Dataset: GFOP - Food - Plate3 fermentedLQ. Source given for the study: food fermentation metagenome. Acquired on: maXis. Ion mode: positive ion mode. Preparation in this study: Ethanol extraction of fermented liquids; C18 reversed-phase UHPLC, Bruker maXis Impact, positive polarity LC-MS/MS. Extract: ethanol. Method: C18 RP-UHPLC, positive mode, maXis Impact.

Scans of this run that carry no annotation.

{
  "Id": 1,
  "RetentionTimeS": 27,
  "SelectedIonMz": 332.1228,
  "MZ": [98.9778, 105.0335, 119.0193, 127.0391, 128.0231, 146.0226, 149.0605, 150.0624, 155.0283, 158.9972, 161.0279, 170.9973, 177.0077, 182.0338, 182.9963, 189.0075, 191.0396, 200.0441, 201.0072, 205.0536, 214.0569, 219.0168],
  "abundance": [8, 16, 8, 9, 7, 12, 100, 10, 14, 7, 12, 10, 8, 26, 13, 12, 39, 25, 32, 15, 9, 12]
}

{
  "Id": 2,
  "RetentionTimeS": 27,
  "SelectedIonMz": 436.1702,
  "MZ": [85.0294, 127.0390, 145.0497, 163.0605, 180.0868, 191.0396, 200.0441, 205.0552, 214.0601, 226.1291, 228.0755, 231.0841, 232.0873],
  "abundance": [5, 9, 22, 19, 18, 6, 4, 4, 5, 6, 4, 100, 5]
}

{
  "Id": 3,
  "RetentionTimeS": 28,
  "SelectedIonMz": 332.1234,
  "MZ": [105.0345, 127.0411, 128.0237, 140.0221, 146.0235, 149.0278, 149.0604, 150.0627, 152.0227, 155.0281, 158.9962, 161.0290, 170.9960, 182.0343, 182.9956, 189.0063, 191.0385, 200.0442, 201.0079, 205.0534, 214.0602, 219.0177],
  "abundance": [27, 5, 5, 5, 6, 5, 100, 11, 5, 11, 6, 6, 5, 15, 7, 9, 23, 14, 9, 8, 10, 15]
}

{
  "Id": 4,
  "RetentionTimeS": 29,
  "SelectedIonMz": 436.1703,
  "MZ": [85.0294, 127.0395, 145.0499, 163.0606, 180.0871, 191.0400, 200.0449, 214.0596, 226.1287, 228.0760, 231.0842, 232.0873],
  "abundance": [4, 8, 21, 18, 16, 5, 4, 4, 6, 4, 100, 6]
}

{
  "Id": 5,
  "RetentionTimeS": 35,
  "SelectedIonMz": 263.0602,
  "MZ": [91.0055, 100.0107, 105.0032, 114.0079, 117.0028, 123.0131, 126.0076, 128.0232, 131.0009, 140.0053, 144.9821, 149.0091, 154.0207, 158.9963, 168.0192, 172.9760, 177.0081, 182.0346, 190.9863, 191.0219, 208.9972, 237.0280],
  "abundance": [10, 16, 24, 100, 7, 9, 33, 23, 9, 64, 10, 14, 35, 11, 17, 11, 14, 20, 21, 8, 24, 9]
}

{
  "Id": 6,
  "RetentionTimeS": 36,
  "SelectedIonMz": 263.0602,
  "MZ": [91.0059, 100.0105, 105.0032, 114.0081, 117.0028, 123.0131, 126.0074, 127.0161, 128.0235, 140.0051, 149.0093, 154.0207, 158.9976, 168.0178, 172.9750, 173.0133, 177.0080, 182.0341, 190.9868, 191.0233, 208.9972, 237.0273],
  "abundance": [11, 12, 19, 100, 10, 8, 31, 8, 18, 51, 11, 33, 9, 11, 10, 8, 11, 21, 23, 11, 22, 8]
}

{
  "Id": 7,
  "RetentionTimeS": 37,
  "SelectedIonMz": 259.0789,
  "MZ": [91.0058, 100.0098, 105.0028, 114.0083, 119.0183, 126.0085, 126.9697, 127.0152, 128.0236, 131.0005, 140.0051, 144.9805, 149.0091, 154.0200, 158.9982, 162.9932, 172.9758, 177.0085, 182.0335, 190.9877, 208.9976, 209.0361],
  "abundance": [9, 12, 23, 100, 9, 30, 10, 9, 16, 9, 43, 11, 15, 27, 10, 10, 14, 10, 9, 16, 26, 10]
}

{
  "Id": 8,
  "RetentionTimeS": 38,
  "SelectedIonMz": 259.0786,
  "MZ": [91.0059, 100.0109, 105.0031, 114.0079, 117.0033, 126.0090, 128.0235, 130.9999, 140.0051, 144.9808, 146.9958, 149.0072, 154.0197, 158.9961, 168.0197, 177.0060, 182.0351, 190.9875, 191.0230, 208.9982, 227.0065, 237.0300],
  "abundance": [6, 16, 12, 100, 8, 24, 11, 10, 36, 9, 6, 12, 24, 7, 7, 8, 12, 16, 11, 18, 7, 10]
}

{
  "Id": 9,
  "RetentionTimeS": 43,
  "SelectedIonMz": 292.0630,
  "MZ": [101.0248, 111.0035, 114.0082, 120.0077, 128.0240, 133.0156, 134.0048, 137.0011, 143.0106, 146.0059, 147.0130, 148.0019, 157.0247, 160.0029, 174.0172, 177.0080, 183.0235, 190.9867, 197.0207, 208.9960, 211.0367, 237.0279],
  "abundance": [44, 42, 100, 69, 47, 53, 27, 28, 50, 83, 41, 31, 48, 100, 92, 31, 36, 28, 27, 46, 48, 37]
}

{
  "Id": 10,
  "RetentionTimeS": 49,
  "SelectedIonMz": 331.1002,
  "MZ": [105.0342, 137.0599, 149.0602, 150.0641, 203.0254, 331.1012],
  "abundance": [27, 6, 100, 14, 4, 12]
}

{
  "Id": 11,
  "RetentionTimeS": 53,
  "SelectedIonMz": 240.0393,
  "MZ": [68.9987, 101.9970, 107.0187, 111.0073, 115.0078, 115.0397, 120.0070, 129.0186, 133.0498, 134.0054, 139.0026, 140.0069, 140.9861, 143.0099, 157.0126, 157.0497, 158.0538, 159.0003, 161.0133, 177.0068, 185.0439, 205.0019],
  "abundance": [8, 4, 4, 58, 4, 25, 11, 47, 30, 4, 100, 4, 4, 4, 17, 70, 6, 5, 4, 5, 6, 3]
}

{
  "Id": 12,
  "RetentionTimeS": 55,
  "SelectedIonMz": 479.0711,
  "MZ": [148.0983, 163.0405, 187.0291, 205.0427, 215.0211, 233.0358, 243.0479, 251.0459, 256.1156, 257.0636, 257.1205, 258.1212, 259.0205, 259.0780, 259.1272, 261.0797, 295.0381],
  "abundance": [5, 5, 5, 6, 9, 13, 23, 14, 100, 7, 19, 4, 11, 33, 8, 6, 5]
}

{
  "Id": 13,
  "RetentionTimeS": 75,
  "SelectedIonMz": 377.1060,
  "MZ": [137.0585, 149.0607, 185.0754, 191.0496, 199.0591, 200.0617, 203.0561, 205.0380, 213.0706, 219.1151, 233.1269, 251.0444, 259.1108],
  "abundance": [10, 6, 3, 7, 100, 9, 12, 6, 3, 4, 4, 4, 15]
}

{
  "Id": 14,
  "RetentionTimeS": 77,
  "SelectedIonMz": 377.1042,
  "MZ": [137.0601, 147.0620, 149.0111, 149.0575, 185.0793, 191.0519, 199.0589, 200.0583, 203.0164, 203.0539, 233.1342, 244.2068, 259.1142],
  "abundance": [4, 3, 3, 5, 5, 4, 100, 9, 3, 13, 10, 4, 14]
}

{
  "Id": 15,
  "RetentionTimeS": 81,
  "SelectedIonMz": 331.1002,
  "MZ": [105.0340, 149.0598, 150.0638, 331.1005],
  "abundance": [30, 100, 10, 20]
}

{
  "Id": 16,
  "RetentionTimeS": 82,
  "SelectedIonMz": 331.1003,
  "MZ": [105.0343, 149.0604, 150.0637, 331.1001],
  "abundance": [30, 100, 13, 17]
}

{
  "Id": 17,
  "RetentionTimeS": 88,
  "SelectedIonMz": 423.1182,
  "MZ": [131.0022, 149.0130, 167.0220, 174.9897, 185.0126, 193.0007, 203.0232, 204.0270, 221.0341, 222.0365, 239.0435, 249.0288, 267.0419, 277.0599, 278.0647, 295.0686, 331.0723],
  "abundance": [5, 8, 3, 3, 23, 4, 53, 4, 100, 8, 15, 8, 3, 80, 9, 3, 9]
}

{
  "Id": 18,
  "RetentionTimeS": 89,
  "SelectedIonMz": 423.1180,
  "MZ": [131.0016, 149.0124, 156.9811, 185.0116, 193.0008, 203.0229, 204.0264, 221.0340, 222.0367, 239.0448, 249.0292, 267.0398, 277.0597, 278.0646, 295.0674, 331.0707, 349.0816],
  "abundance": [4, 8, 3, 23, 4, 54, 4, 100, 6, 16, 8, 4, 73, 9, 3, 9, 4]
}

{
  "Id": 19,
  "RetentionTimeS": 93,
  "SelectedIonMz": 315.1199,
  "MZ": [101.0263, 105.0336, 106.0364, 133.0105, 147.0145, 149.0606, 150.0636, 169.0476, 170.0491, 185.0574, 203.0241, 221.0347],
  "abundance": [4, 27, 3, 3, 4, 100, 8, 90, 5, 5, 6, 5]
}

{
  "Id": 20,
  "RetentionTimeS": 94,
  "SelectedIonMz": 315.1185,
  "MZ": [105.0341, 147.0135, 147.0442, 149.0604, 150.0632, 156.0192, 169.0478, 170.0469, 203.0231, 221.0345],
  "abundance": [32, 6, 4, 89, 11, 4, 100, 4, 5, 7]
}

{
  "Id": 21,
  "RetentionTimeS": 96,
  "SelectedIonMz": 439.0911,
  "MZ": [116.9639, 146.9725, 162.9899, 164.9845, 165.9862, 173.9965, 175.0056, 193.0151, 203.0232, 218.9994, 219.0311, 221.0357, 232.0053, 235.9984, 246.9929, 249.0427, 257.0112, 291.0368, 293.0328, 294.0353, 311.0415, 347.0413],
  "abundance": [12, 12, 14, 100, 11, 12, 27, 67, 11, 22, 13, 19, 11, 11, 54, 24, 13, 11, 82, 14, 12, 10]
}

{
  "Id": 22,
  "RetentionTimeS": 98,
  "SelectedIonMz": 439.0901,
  "MZ": [164.9858, 165.9880, 173.9977, 175.0032, 188.9837, 191.0294, 192.0077, 193.0159, 203.0340, 218.9960, 219.0331, 221.0356, 232.0010, 235.9966, 246.9898, 249.0424, 257.0103, 264.9990, 291.0770, 293.0334, 295.0360, 311.0424],
  "abundance": [100, 11, 20, 20, 10, 11, 16, 53, 13, 15, 11, 22, 12, 12, 40, 23, 13, 11, 12, 76, 11, 15]
}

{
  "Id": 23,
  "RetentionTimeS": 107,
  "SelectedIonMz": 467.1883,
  "MZ": [243.0835, 278.0652, 287.1288, 449.1843, 467.1881],
  "abundance": [6, 5, 7, 9, 100]
}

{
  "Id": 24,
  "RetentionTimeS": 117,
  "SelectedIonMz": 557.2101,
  "MZ": [158.0956, 159.0984, 188.0705, 214.0865, 215.0889, 231.1130, 232.1151, 243.0852, 337.1042, 338.1085, 339.1108],
  "abundance": [36, 4, 11, 19, 5, 84, 14, 20, 100, 28, 3]
}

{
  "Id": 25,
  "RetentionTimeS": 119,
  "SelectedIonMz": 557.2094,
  "MZ": [130.0678, 158.0961, 159.0994, 188.0720, 214.0871, 215.0914, 231.1122, 232.1181, 243.0851, 337.1054, 338.1083],
  "abundance": [4, 30, 4, 9, 22, 4, 55, 9, 13, 100, 19]
}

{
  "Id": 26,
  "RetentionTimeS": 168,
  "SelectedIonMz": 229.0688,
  "MZ": [123.0239, 125.0201, 135.0211, 143.0723, 144.0801, 146.0629, 154.0655, 155.0251, 156.0805, 158.0950, 168.0823, 173.0367, 183.0919, 184.0938],
  "abundance": [12, 18, 6, 15, 5, 7, 8, 6, 8, 39, 13, 6, 100, 6]
}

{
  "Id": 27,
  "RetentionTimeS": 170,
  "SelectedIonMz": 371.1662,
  "MZ": [177.0523, 185.0140, 201.0413, 203.0226, 221.0337, 239.0426, 249.0273, 277.0610, 371.1696],
  "abundance": [6, 11, 7, 35, 51, 13, 7, 32, 100]
}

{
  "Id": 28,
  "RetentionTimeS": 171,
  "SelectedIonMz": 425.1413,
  "MZ": [130.9986, 149.0125, 167.0248, 185.0037, 221.0330, 277.0616, 425.1423],
  "abundance": [8, 25, 8, 5, 17, 21, 100]
}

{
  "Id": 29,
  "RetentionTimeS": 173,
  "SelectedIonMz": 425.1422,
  "MZ": [91.0565, 131.0008, 149.0129, 167.0228, 203.0236, 213.1267, 221.0344, 277.0598, 413.9771, 425.1429],
  "abundance": [3, 8, 9, 3, 5, 4, 6, 11, 3, 100]
}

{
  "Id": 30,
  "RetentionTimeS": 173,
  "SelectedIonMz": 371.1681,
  "MZ": [149.0145, 167.0233, 177.0458, 185.0089, 203.0214, 221.0319, 249.0342, 277.0602, 301.1264, 371.1680],
  "abundance": [8, 10, 5, 9, 11, 30, 4, 14, 8, 100]
}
